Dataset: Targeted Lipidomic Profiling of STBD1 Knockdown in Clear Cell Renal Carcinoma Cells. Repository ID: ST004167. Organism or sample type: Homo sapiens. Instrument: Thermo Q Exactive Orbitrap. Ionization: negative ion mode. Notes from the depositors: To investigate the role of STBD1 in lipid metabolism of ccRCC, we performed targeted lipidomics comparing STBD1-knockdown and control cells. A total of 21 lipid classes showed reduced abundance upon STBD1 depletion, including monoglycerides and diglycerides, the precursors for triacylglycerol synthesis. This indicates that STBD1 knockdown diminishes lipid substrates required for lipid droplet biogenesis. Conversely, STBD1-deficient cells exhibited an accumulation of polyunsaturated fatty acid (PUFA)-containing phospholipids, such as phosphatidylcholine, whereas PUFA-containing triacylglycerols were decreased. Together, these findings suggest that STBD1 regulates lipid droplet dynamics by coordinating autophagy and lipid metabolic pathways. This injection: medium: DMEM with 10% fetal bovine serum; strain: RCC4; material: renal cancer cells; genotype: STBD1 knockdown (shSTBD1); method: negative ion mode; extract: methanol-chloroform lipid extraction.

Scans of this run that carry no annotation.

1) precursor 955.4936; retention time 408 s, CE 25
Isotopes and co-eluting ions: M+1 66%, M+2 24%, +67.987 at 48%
m/e,abundance [%]
112.9840,23
123.9652,23
160.1204,21
237.8630,21
281.2482,81
287.9463,21
327.2338,53
359.7923,22
422.9568,22
446.1795,22
446.3980,21
746.2923,30
819.5225,100

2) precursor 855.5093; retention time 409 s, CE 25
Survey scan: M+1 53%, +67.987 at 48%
m/e,abundance [%]
112.9844,100
180.9721,10
185.9415,5
259.7232,6
440.1935,6
476.0227,7
659.5187,7

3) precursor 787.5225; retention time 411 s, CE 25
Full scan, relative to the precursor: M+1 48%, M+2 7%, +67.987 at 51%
m/e,abundance [%]
112.9844,100
164.9093,5
253.2182,5
265.9139,4
659.5108,13

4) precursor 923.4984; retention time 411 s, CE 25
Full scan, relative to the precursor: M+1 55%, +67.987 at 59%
m/e,abundance [%]
92.9642,8
112.9842,100
265.7868,7
444.3288,7
444.4073,7
854.3258,9

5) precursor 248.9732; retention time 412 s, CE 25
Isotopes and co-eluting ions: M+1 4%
m/e,abundance [%]
112.9843,1
248.9731,100

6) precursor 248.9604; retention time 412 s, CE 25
m/e,abundance [%]
112.9844,100

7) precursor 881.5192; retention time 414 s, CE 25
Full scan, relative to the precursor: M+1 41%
m/e,abundance [%]
104.0256,22
186.0523,20
191.1988,19
238.7981,19
241.0114,42
253.2170,27
255.2318,27
281.2505,21
345.1272,25
516.6161,25
745.4984,24
881.5248,100

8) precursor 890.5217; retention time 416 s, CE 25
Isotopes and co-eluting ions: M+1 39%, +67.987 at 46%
m/e,abundance [%]
78.9246,40
112.9840,100
230.2078,51
281.2481,47
307.9406,37
372.6598,45
470.1873,43
642.1194,43
816.1488,45
822.5318,59

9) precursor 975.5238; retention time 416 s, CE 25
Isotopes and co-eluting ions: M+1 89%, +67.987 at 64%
m/e,abundance [%]
112.9842,20
190.8033,14
241.0101,28
279.2335,15
281.2493,20
290.1760,16
327.2328,26
417.2361,21
834.2245,17
907.5427,100
911.8048,19

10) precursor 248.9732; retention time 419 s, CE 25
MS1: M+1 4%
m/e,abundance [%]
112.9844,2
248.9731,100

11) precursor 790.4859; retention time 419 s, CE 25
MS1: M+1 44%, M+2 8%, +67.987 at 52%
m/e,abundance [%]
89.0062,5
91.9298,5
112.9844,100
153.9297,4
450.0484,5
759.2093,5

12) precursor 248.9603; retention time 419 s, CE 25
m/e,abundance [%]
112.9844,100
